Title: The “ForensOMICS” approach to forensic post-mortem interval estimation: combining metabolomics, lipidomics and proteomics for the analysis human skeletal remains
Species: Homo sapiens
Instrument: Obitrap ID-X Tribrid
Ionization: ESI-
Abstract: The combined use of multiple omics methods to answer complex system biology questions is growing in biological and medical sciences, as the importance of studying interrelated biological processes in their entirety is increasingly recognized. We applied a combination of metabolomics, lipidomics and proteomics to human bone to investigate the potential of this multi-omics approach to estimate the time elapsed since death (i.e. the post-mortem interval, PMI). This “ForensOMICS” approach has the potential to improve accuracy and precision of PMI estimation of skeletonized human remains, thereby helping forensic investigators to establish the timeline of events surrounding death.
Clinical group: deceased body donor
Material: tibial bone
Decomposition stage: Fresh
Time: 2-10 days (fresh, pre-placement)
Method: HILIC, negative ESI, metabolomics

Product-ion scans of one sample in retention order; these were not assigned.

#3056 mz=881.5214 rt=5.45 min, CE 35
<peaks>
108.850 -- 14;
112.985 -- 100;
144.817 -- 17;
151.892 -- 16;
160.153 -- 17;
181.178 -- 18;
222.754 -- 21;
225.156 -- 21;
252.053 -- 20;
635.844 -- 20;
637.704 -- 23;
685.526 -- 56;
691.766 -- 25;
758.840 -- 24
</peaks>

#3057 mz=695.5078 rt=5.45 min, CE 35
<peaks>
120.143 -- 47;
181.812 -- 43;
281.247 -- 100;
378.002 -- 48
</peaks>

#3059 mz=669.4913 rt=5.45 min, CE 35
<peaks>
91.048 -- 76;
109.122 -- 90;
157.203 -- 79;
206.969 -- 84;
250.123 -- 93;
381.971 -- 84;
493.508 -- 100
</peaks>

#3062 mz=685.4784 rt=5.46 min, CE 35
<peaks>
106.062 -- 37;
106.066 -- 43;
112.985 -- 77;
304.119 -- 37;
324.034 -- 38;
401.782 -- 33;
410.355 -- 40;
507.318 -- 100;
639.421 -- 60
</peaks>

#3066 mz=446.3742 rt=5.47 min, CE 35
<peaks>
68.995 -- 7;
91.975 -- 4;
106.102 -- 4;
111.006 -- 4;
112.985 -- 18;
116.903 -- 4;
117.983 -- 4;
161.064 -- 4;
163.076 -- 15;
174.955 -- 5;
252.098 -- 4;
446.375 -- 100
</peaks>

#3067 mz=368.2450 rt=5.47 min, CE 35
<peaks>
114.951 -- 16;
156.998 -- 15;
181.034 -- 15;
183.050 -- 16;
183.969 -- 13;
199.044 -- 28;
224.076 -- 63;
240.160 -- 13;
253.221 -- 14;
253.954 -- 15;
268.066 -- 14;
296.097 -- 47;
308.047 -- 13;
324.092 -- 100
</peaks>

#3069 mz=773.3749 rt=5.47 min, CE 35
<peaks>
100.933 -- 32;
158.847 -- 29;
158.975 -- 77;
200.196 -- 32;
204.902 -- 37;
235.242 -- 36;
281.247 -- 76;
281.771 -- 35;
342.159 -- 37;
347.917 -- 34;
385.073 -- 36;
463.286 -- 46;
595.382 -- 55;
727.478 -- 100
</peaks>

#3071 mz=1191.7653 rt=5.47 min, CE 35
<peaks>
129.075 -- 12;
135.119 -- 12;
162.150 -- 13;
202.843 -- 14;
221.153 -- 25;
226.946 -- 15;
460.021 -- 19;
539.627 -- 18;
814.602 -- 17;
915.595 -- 100;
956.663 -- 18;
969.605 -- 62;
1052.997 -- 18
</peaks>

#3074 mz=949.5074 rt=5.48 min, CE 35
<peaks>
97.008 -- 16;
104.085 -- 18;
111.931 -- 21;
112.985 -- 100;
142.081 -- 24;
176.903 -- 30;
216.135 -- 34;
224.943 -- 30;
281.067 -- 36;
299.708 -- 28;
522.430 -- 30;
524.937 -- 34
</peaks>

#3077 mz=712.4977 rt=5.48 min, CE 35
<peaks>
119.940 -- 99;
123.868 -- 85;
131.998 -- 86;
150.093 -- 91;
177.873 -- 88;
246.241 -- 91;
261.038 -- 99;
373.664 -- 86;
401.241 -- 90;
471.370 -- 95;
576.812 -- 100;
580.482 -- 93;
687.112 -- 92
</peaks>

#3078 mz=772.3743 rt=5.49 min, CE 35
<peaks>
100.933 -- 45;
115.920 -- 27;
153.985 -- 12;
158.975 -- 64;
164.951 -- 12;
218.828 -- 12;
260.318 -- 13;
442.360 -- 15;
462.284 -- 80;
587.559 -- 15;
594.382 -- 100;
629.425 -- 17;
715.279 -- 15;
726.477 -- 51
</peaks>

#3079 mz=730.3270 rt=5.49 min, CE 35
<peaks>
100.934 -- 24;
115.921 -- 22;
148.917 -- 9;
158.976 -- 33;
261.822 -- 8;
282.072 -- 10;
347.894 -- 11;
374.693 -- 10;
375.241 -- 13;
462.288 -- 71;
543.994 -- 10;
552.338 -- 82;
594.385 -- 74;
684.436 -- 100
</peaks>

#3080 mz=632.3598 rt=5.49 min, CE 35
<peaks>
99.102 -- 23;
100.933 -- 66;
115.920 -- 39;
132.150 -- 23;
158.975 -- 100;
329.811 -- 25
</peaks>

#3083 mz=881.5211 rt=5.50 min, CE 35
<peaks>
105.982 -- 20;
108.141 -- 25;
112.985 -- 100;
116.935 -- 19;
133.832 -- 26;
242.969 -- 34;
279.032 -- 35;
397.671 -- 35;
577.198 -- 40;
685.526 -- 70
</peaks>

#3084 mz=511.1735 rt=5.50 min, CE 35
<peaks>
102.956 -- 64;
106.030 -- 17;
225.998 -- 17;
228.013 -- 16;
238.930 -- 16;
260.882 -- 16;
304.733 -- 15;
315.060 -- 44;
333.072 -- 100;
432.219 -- 17;
465.168 -- 69
</peaks>

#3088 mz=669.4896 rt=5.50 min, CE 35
<peaks>
79.114 -- 85;
121.855 -- 77;
227.943 -- 79;
252.980 -- 92;
483.027 -- 100;
579.596 -- 94
</peaks>

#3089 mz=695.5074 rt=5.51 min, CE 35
<peaks>
103.993 -- 40;
228.271 -- 58;
260.976 -- 42;
269.113 -- 41;
281.247 -- 100;
345.125 -- 50;
602.424 -- 48;
622.650 -- 48
</peaks>

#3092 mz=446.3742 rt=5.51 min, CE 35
<peaks>
68.995 -- 3;
78.944 -- 2;
85.968 -- 2;
106.085 -- 2;
112.985 -- 9;
163.075 -- 14;
174.956 -- 3;
176.833 -- 2;
446.374 -- 100
</peaks>

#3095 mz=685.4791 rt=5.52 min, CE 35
<peaks>
112.985 -- 57;
335.689 -- 51;
507.320 -- 100;
623.285 -- 53;
639.415 -- 52
</peaks>

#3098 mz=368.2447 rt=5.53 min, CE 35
<peaks>
69.974 -- 20;
92.094 -- 23;
126.121 -- 19;
134.080 -- 17;
181.034 -- 18;
199.045 -- 36;
224.076 -- 69;
228.063 -- 18;
237.177 -- 18;
296.096 -- 54;
324.091 -- 100;
342.290 -- 18
</peaks>

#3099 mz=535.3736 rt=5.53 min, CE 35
<peaks>
89.024 -- 100;
96.090 -- 41;
100.933 -- 52;
222.784 -- 53;
343.667 -- 52
</peaks>

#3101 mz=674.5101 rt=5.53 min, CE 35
<peaks>
135.112 -- 10;
280.064 -- 10;
303.951 -- 11;
306.064 -- 10;
322.362 -- 9;
348.885 -- 9;
418.468 -- 10;
635.877 -- 11;
674.511 -- 100
</peaks>

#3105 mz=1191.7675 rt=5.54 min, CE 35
<peaks>
149.847 -- 60;
153.917 -- 60;
213.223 -- 75;
236.954 -- 79;
252.821 -- 74;
278.273 -- 84;
317.760 -- 72;
383.844 -- 100;
487.497 -- 76;
636.276 -- 78;
680.964 -- 79;
783.925 -- 86;
824.552 -- 90
</peaks>

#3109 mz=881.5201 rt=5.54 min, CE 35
<peaks>
92.862 -- 36;
97.869 -- 45;
112.985 -- 96;
122.001 -- 54;
132.009 -- 46;
158.027 -- 57;
162.952 -- 73;
221.778 -- 82;
226.172 -- 73;
228.121 -- 70;
572.987 -- 91;
653.650 -- 81;
685.525 -- 100;
820.287 -- 88
</peaks>

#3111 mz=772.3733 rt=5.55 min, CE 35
<peaks>
100.933 -- 60;
115.920 -- 36;
133.141 -- 12;
142.814 -- 15;
143.125 -- 14;
158.974 -- 60;
210.198 -- 16;
217.017 -- 14;
246.101 -- 14;
462.284 -- 61;
482.838 -- 17;
594.381 -- 100;
595.974 -- 19;
726.477 -- 58
</peaks>

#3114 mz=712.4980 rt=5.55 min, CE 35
<peaks>
83.060 -- 64;
106.074 -- 100;
184.806 -- 64;
544.310 -- 70;
674.027 -- 80;
686.707 -- 67
</peaks>

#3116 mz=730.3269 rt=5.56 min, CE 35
<peaks>
100.934 -- 45;
106.073 -- 20;
115.920 -- 21;
138.837 -- 12;
158.976 -- 46;
290.236 -- 12;
372.935 -- 15;
375.240 -- 15;
446.093 -- 17;
462.288 -- 79;
552.339 -- 87;
594.384 -- 53;
684.435 -- 100
</peaks>

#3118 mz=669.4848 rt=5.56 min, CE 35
<peaks>
106.089 -- 77;
106.093 -- 94;
112.985 -- 82;
122.837 -- 69;
187.209 -- 71;
334.158 -- 81;
356.937 -- 78;
447.711 -- 72;
639.167 -- 100;
664.166 -- 76
</peaks>

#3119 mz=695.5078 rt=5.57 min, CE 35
<peaks>
106.060 -- 100;
149.983 -- 58;
263.326 -- 63;
281.247 -- 95;
360.150 -- 72;
369.729 -- 55;
371.693 -- 54;
465.208 -- 61;
592.315 -- 68;
619.185 -- 59;
638.956 -- 60
</peaks>

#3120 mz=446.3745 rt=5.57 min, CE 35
<peaks>
106.047 -- 5;
112.985 -- 31;
118.154 -- 5;
163.075 -- 13;
259.776 -- 5;
275.749 -- 5;
380.040 -- 6;
446.375 -- 100
</peaks>

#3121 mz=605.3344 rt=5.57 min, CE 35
<peaks>
95.907 -- 9;
100.933 -- 100;
115.920 -- 43;
158.975 -- 68;
218.760 -- 10;
226.281 -- 8;
521.910 -- 8;
524.292 -- 8;
592.254 -- 9
</peaks>

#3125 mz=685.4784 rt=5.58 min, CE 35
<peaks>
112.985 -- 100;
374.228 -- 39;
422.980 -- 38;
505.322 -- 48;
507.318 -- 87;
536.526 -- 46;
639.413 -- 52
</peaks>

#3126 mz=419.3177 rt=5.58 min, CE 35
<peaks>
80.909 -- 23;
89.024 -- 100;
97.923 -- 23;
132.046 -- 22;
148.956 -- 36;
216.943 -- 27;
221.112 -- 22;
255.829 -- 20;
302.108 -- 20;
351.873 -- 26;
357.281 -- 37;
375.273 -- 31
</peaks>

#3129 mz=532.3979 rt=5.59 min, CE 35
<peaks>
81.870 -- 16;
105.974 -- 18;
116.843 -- 16;
128.091 -- 14;
151.924 -- 16;
180.835 -- 18;
181.794 -- 15;
195.096 -- 15;
455.662 -- 17;
486.394 -- 100
</peaks>

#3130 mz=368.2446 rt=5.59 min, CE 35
<peaks>
199.044 -- 26;
224.076 -- 52;
226.019 -- 16;
268.065 -- 37;
270.709 -- 17;
296.097 -- 53;
324.092 -- 100
</peaks>

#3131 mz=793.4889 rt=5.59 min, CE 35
<peaks>
100.933 -- 83;
101.991 -- 23;
109.137 -- 21;
158.974 -- 100;
316.668 -- 38;
367.227 -- 42;
634.545 -- 46;
692.171 -- 47
</peaks>

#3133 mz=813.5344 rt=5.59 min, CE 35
<peaks>
96.986 -- 36;
104.110 -- 33;
108.119 -- 38;
110.135 -- 37;
112.985 -- 60;
134.935 -- 47;
157.096 -- 56;
226.005 -- 58;
234.227 -- 63;
397.946 -- 62;
545.367 -- 67;
596.481 -- 70;
659.303 -- 61;
685.525 -- 100
</peaks>

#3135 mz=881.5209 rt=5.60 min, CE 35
<peaks>
107.960 -- 50;
123.981 -- 69;
126.076 -- 69;
130.973 -- 67;
144.963 -- 54;
152.898 -- 70;
160.055 -- 69;
173.923 -- 75;
314.368 -- 86;
328.402 -- 78;
732.787 -- 77;
869.053 -- 100
</peaks>

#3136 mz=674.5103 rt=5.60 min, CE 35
<peaks>
110.115 -- 9;
261.074 -- 10;
491.186 -- 11;
674.510 -- 100
</peaks>

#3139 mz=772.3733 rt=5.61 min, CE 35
<peaks>
100.933 -- 68;
115.920 -- 46;
158.974 -- 100;
161.825 -- 26;
319.747 -- 33;
346.784 -- 26;
462.285 -- 80;
520.040 -- 28;
568.032 -- 28;
594.382 -- 99;
654.762 -- 29;
699.433 -- 31;
726.478 -- 67;
751.452 -- 32
</peaks>

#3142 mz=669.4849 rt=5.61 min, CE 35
<peaks>
100.955 -- 90;
196.996 -- 86;
304.257 -- 99;
315.904 -- 94;
332.063 -- 90;
494.053 -- 100
</peaks>

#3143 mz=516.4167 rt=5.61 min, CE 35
<peaks>
71.830 -- 18;
74.212 -- 16;
78.174 -- 17;
82.532 -- 16;
104.687 -- 16;
109.420 -- 16;
145.764 -- 16;
149.385 -- 18;
173.402 -- 100;
173.411 -- 57;
254.950 -- 17;
286.863 -- 16;
402.535 -- 18;
421.389 -- 17
</peaks>

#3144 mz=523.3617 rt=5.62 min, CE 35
<peaks>
141.102 -- 81;
152.084 -- 77;
212.190 -- 80;
224.910 -- 76;
244.775 -- 85;
303.013 -- 94;
339.855 -- 95;
344.336 -- 88;
422.031 -- 88;
470.037 -- 84;
478.956 -- 100
</peaks>

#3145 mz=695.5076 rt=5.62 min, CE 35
<peaks>
148.855 -- 91;
231.212 -- 87;
251.232 -- 85;
265.128 -- 87;
527.121 -- 87;
545.674 -- 91;
636.587 -- 100;
670.169 -- 85
</peaks>

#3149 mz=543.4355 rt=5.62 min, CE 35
<peaks>
72.064 -- 66;
76.014 -- 57;
87.927 -- 56;
211.063 -- 100;
227.788 -- 63;
330.768 -- 70;
352.893 -- 76;
507.952 -- 70;
525.558 -- 68;
526.207 -- 60
</peaks>

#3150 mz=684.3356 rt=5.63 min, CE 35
<peaks>
112.985 -- 75;
113.032 -- 21;
178.992 -- 23;
213.160 -- 24;
216.273 -- 23;
298.285 -- 25;
305.215 -- 23;
372.411 -- 25;
418.787 -- 28;
460.467 -- 24;
506.320 -- 100;
638.412 -- 57
</peaks>

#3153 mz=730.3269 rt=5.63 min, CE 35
<peaks>
99.029 -- 15;
100.934 -- 37;
101.089 -- 15;
115.921 -- 23;
158.975 -- 37;
333.663 -- 16;
462.288 -- 87;
552.338 -- 86;
594.385 -- 60;
680.239 -- 16;
684.435 -- 100
</peaks>

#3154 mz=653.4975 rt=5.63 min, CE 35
<peaks>
146.841 -- 84;
232.035 -- 95;
355.774 -- 94;
443.142 -- 99;
591.126 -- 100
</peaks>

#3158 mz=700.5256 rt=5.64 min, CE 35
<peaks>
170.865 -- 11;
235.242 -- 11;
425.076 -- 12;
505.601 -- 11;
507.499 -- 11;
700.531 -- 100
</peaks>

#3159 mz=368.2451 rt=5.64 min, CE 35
<peaks>
66.067 -- 20;
106.062 -- 22;
140.100 -- 19;
157.856 -- 25;
183.050 -- 24;
199.045 -- 36;
205.827 -- 23;
224.076 -- 92;
239.149 -- 19;
296.096 -- 52;
324.091 -- 100;
364.020 -- 23
</peaks>

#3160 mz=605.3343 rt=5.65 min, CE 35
<peaks>
94.091 -- 12;
100.933 -- 100;
112.985 -- 12;
115.920 -- 45;
158.975 -- 77;
317.894 -- 13;
355.385 -- 13
</peaks>

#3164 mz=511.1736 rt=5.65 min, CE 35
<peaks>
91.096 -- 18;
91.958 -- 17;
102.956 -- 62;
106.082 -- 17;
106.115 -- 19;
112.985 -- 34;
218.077 -- 16;
238.931 -- 34;
315.061 -- 27;
333.072 -- 100;
465.168 -- 67
</peaks>

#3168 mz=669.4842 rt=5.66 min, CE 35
<peaks>
94.993 -- 86;
112.985 -- 85;
131.166 -- 84;
266.203 -- 94;
584.565 -- 90;
613.788 -- 100
</peaks>

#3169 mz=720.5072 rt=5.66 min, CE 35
<peaks>
168.043 -- 17;
183.847 -- 5;
378.682 -- 6;
448.288 -- 8;
661.531 -- 100
</peaks>

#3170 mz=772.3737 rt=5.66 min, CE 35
<peaks>
100.933 -- 63;
115.920 -- 31;
133.895 -- 15;
141.099 -- 15;
146.975 -- 18;
158.974 -- 99;
171.985 -- 20;
222.153 -- 22;
268.225 -- 26;
388.766 -- 23;
462.284 -- 65;
594.381 -- 100;
712.544 -- 45;
726.478 -- 60
</peaks>

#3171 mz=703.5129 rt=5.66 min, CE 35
<peaks>
83.115 -- 90;
96.133 -- 88;
127.058 -- 73;
186.191 -- 75;
227.919 -- 87;
256.309 -- 75;
323.823 -- 100;
577.692 -- 83;
661.337 -- 86
</peaks>

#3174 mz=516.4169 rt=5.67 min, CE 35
<peaks>
81.911 -- 81;
90.112 -- 87;
124.888 -- 77;
162.885 -- 78;
197.083 -- 93;
271.800 -- 86;
337.329 -- 100;
347.997 -- 96;
368.092 -- 84;
376.829 -- 81;
410.157 -- 93;
435.753 -- 99
</peaks>

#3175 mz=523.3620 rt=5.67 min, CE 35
<peaks>
112.985 -- 100;
177.898 -- 47;
321.068 -- 54;
469.211 -- 49
</peaks>

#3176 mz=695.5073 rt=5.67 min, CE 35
<peaks>
157.912 -- 82;
179.038 -- 82;
291.712 -- 82;
366.724 -- 92;
405.207 -- 90;
502.195 -- 89;
639.227 -- 100
</peaks>

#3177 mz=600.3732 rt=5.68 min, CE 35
<peaks>
108.896 -- 65;
166.856 -- 74;
166.917 -- 78;
191.945 -- 78;
464.101 -- 71;
507.002 -- 71;
554.368 -- 100
</peaks>

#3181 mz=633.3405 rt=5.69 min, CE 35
<peaks>
94.073 -- 78;
260.922 -- 86;
280.928 -- 100;
343.071 -- 90;
561.290 -- 91
</peaks>

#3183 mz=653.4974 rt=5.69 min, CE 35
<peaks>
136.993 -- 77;
178.121 -- 80;
186.966 -- 74;
214.812 -- 88;
222.938 -- 69;
279.245 -- 84;
348.999 -- 100;
429.163 -- 90;
516.707 -- 73
</peaks>

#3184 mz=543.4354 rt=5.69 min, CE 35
<peaks>
203.105 -- 87;
249.164 -- 77;
273.328 -- 90;
336.661 -- 89;
348.877 -- 81;
352.137 -- 81;
372.301 -- 91;
418.009 -- 100
</peaks>

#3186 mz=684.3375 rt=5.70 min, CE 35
<peaks>
112.985 -- 89;
120.099 -- 31;
164.793 -- 25;
178.872 -- 21;
432.230 -- 29;
506.320 -- 100;
638.415 -- 53
</peaks>

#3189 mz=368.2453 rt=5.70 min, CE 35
<peaks>
80.024 -- 16;
156.998 -- 16;
171.116 -- 18;
199.044 -- 38;
224.076 -- 48;
268.066 -- 31;
296.097 -- 48;
310.362 -- 16;
324.091 -- 100
</peaks>

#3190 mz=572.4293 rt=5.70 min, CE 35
<peaks>
164.926 -- 1;
233.153 -- 16;
480.297 -- 2;
572.429 -- 100
</peaks>

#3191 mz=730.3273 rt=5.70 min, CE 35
<peaks>
94.938 -- 8;
100.934 -- 21;
158.976 -- 29;
185.773 -- 9;
375.240 -- 17;
409.155 -- 9;
462.288 -- 63;
477.958 -- 10;
552.338 -- 61;
594.386 -- 41;
684.435 -- 100;
720.742 -- 9
</peaks>

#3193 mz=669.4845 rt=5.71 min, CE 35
<peaks>
165.102 -- 81;
169.798 -- 85;
382.184 -- 74;
398.772 -- 74;
442.250 -- 100;
454.120 -- 77;
472.329 -- 100;
630.209 -- 77
</peaks>

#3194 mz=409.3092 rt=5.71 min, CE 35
<peaks>
115.154 -- 5;
123.834 -- 5;
238.081 -- 5;
383.444 -- 5;
391.231 -- 5;
409.309 -- 100
</peaks>

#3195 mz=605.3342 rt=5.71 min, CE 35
<peaks>
79.879 -- 14;
99.954 -- 15;
100.933 -- 96;
115.920 -- 48;
127.154 -- 14;
158.975 -- 100
</peaks>

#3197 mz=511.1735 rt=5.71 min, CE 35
<peaks>
102.956 -- 62;
112.985 -- 19;
156.076 -- 15;
159.029 -- 15;
198.837 -- 15;
238.930 -- 21;
245.285 -- 14;
291.235 -- 15;
315.061 -- 26;
333.072 -- 100;
424.057 -- 15;
465.168 -- 63;
480.002 -- 14
</peaks>

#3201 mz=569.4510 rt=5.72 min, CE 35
<peaks>
98.087 -- 7;
105.988 -- 8;
191.134 -- 8;
234.086 -- 8;
310.307 -- 9;
378.318 -- 8;
391.232 -- 100;
404.053 -- 9;
523.329 -- 58;
540.057 -- 9
</peaks>

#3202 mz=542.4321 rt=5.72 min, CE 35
<peaks>
112.841 -- 79;
137.820 -- 70;
386.967 -- 100;
451.038 -- 86
</peaks>

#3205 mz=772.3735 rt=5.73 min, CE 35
<peaks>
100.933 -- 67;
106.106 -- 46;
115.920 -- 52;
124.079 -- 37;
154.960 -- 40;
158.975 -- 100;
195.189 -- 42;
347.389 -- 49;
457.674 -- 53;
463.285 -- 61;
576.745 -- 52;
595.381 -- 98;
694.339 -- 55;
727.479 -- 64
</peaks>

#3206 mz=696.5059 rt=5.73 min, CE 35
<peaks>
83.921 -- 69;
106.062 -- 100;
133.831 -- 81;
290.257 -- 70;
312.973 -- 83;
371.076 -- 74;
380.211 -- 80;
387.363 -- 81;
414.191 -- 76;
632.751 -- 87;
667.309 -- 81
</peaks>

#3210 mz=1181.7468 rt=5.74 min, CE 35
<peaks>
114.086 -- 28;
119.056 -- 30;
119.155 -- 29;
120.912 -- 32;
152.835 -- 36;
286.320 -- 41;
456.874 -- 54;
825.128 -- 53;
1119.711 -- 59;
1128.446 -- 52;
1181.741 -- 100
</peaks>

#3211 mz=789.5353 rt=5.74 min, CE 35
<peaks>
106.992 -- 40;
112.985 -- 75;
114.126 -- 47;
115.969 -- 52;
116.135 -- 66;
227.830 -- 61;
302.860 -- 100;
392.118 -- 71;
615.092 -- 77
</peaks>

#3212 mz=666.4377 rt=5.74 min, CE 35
<peaks>
100.933 -- 81;
115.920 -- 53;
158.975 -- 100;
224.121 -- 28;
325.271 -- 29;
328.665 -- 23;
409.985 -- 27;
517.445 -- 22
</peaks>

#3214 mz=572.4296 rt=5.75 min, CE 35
<peaks>
106.127 -- 25;
139.042 -- 21;
233.153 -- 100;
234.157 -- 91;
235.159 -- 44;
516.212 -- 27;
528.273 -- 29
</peaks>

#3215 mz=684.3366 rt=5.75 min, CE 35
<peaks>
82.961 -- 28;
95.891 -- 29;
106.091 -- 32;
112.985 -- 100;
160.196 -- 31;
175.190 -- 28;
301.348 -- 30;
307.320 -- 33;
451.934 -- 33;
481.157 -- 31;
505.316 -- 37;
506.320 -- 99;
638.419 -- 62
</peaks>

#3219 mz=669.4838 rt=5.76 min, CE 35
<peaks>
136.088 -- 78;
168.934 -- 100;
205.032 -- 82;
239.020 -- 81;
429.180 -- 85;
477.684 -- 90;
484.141 -- 96;
599.728 -- 91
</peaks>

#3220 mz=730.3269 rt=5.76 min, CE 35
<peaks>
100.934 -- 38;
106.087 -- 17;
115.921 -- 22;
158.975 -- 29;
364.804 -- 12;
462.288 -- 100;
549.133 -- 12;
552.338 -- 82;
580.807 -- 14;
583.114 -- 14;
594.386 -- 59;
684.435 -- 89
</peaks>

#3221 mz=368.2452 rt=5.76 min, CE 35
<peaks>
62.019 -- 22;
66.051 -- 23;
105.996 -- 23;
119.072 -- 22;
127.014 -- 20;
173.177 -- 21;
199.045 -- 33;
202.986 -- 21;
224.076 -- 84;
224.276 -- 23;
268.066 -- 39;
296.096 -- 48;
321.939 -- 26;
324.092 -- 100
</peaks>

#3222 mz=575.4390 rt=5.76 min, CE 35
<peaks>
103.975 -- 5;
113.902 -- 6;
147.141 -- 6;
185.109 -- 5;
209.250 -- 5;
223.157 -- 7;
233.154 -- 5;
234.156 -- 9;
260.773 -- 6;
267.942 -- 6;
389.047 -- 6;
573.390 -- 6;
575.439 -- 100
</peaks>

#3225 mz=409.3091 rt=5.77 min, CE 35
<peaks>
92.944 -- 2;
259.971 -- 3;
310.327 -- 3;
310.935 -- 2;
362.001 -- 3;
391.233 -- 5;
409.309 -- 100
</peaks>

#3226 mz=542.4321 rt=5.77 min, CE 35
<peaks>
81.867 -- 6;
118.049 -- 5;
212.272 -- 6;
264.031 -- 6;
340.866 -- 6;
351.903 -- 6;
375.240 -- 13;
386.285 -- 6;
391.232 -- 9;
480.295 -- 76;
490.773 -- 6;
498.306 -- 100
</peaks>

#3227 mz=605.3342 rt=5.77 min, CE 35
<peaks>
100.933 -- 100;
112.985 -- 22;
115.920 -- 33;
158.975 -- 73;
191.887 -- 15;
239.136 -- 14;
275.773 -- 14;
312.264 -- 13;
358.243 -- 13;
386.263 -- 13;
450.721 -- 13;
482.319 -- 15;
555.424 -- 12;
565.329 -- 15
</peaks>

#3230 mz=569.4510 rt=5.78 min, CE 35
<peaks>
177.023 -- 8;
244.097 -- 7;
363.440 -- 9;
391.232 -- 100;
523.329 -- 55
</peaks>

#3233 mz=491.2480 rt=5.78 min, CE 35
<peaks>
100.933 -- 100;
115.920 -- 65;
154.870 -- 12;
158.975 -- 91;
187.040 -- 12;
287.778 -- 12;
305.052 -- 14;
331.266 -- 40;
445.351 -- 47;
462.956 -- 12
</peaks>

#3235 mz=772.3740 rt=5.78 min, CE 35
<peaks>
100.933 -- 46;
101.996 -- 10;
102.971 -- 11;
115.920 -- 26;
130.927 -- 13;
132.839 -- 15;
158.975 -- 58;
159.020 -- 14;
178.180 -- 16;
223.098 -- 18;
462.284 -- 52;
594.381 -- 100;
712.546 -- 21;
726.477 -- 52
</peaks>

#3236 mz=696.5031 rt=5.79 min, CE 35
<peaks>
93.812 -- 8;
98.047 -- 10;
103.816 -- 8;
113.213 -- 9;
120.412 -- 8;
129.324 -- 10;
173.403 -- 100;
173.412 -- 30;
179.224 -- 9;
225.769 -- 10;
246.633 -- 9
</peaks>
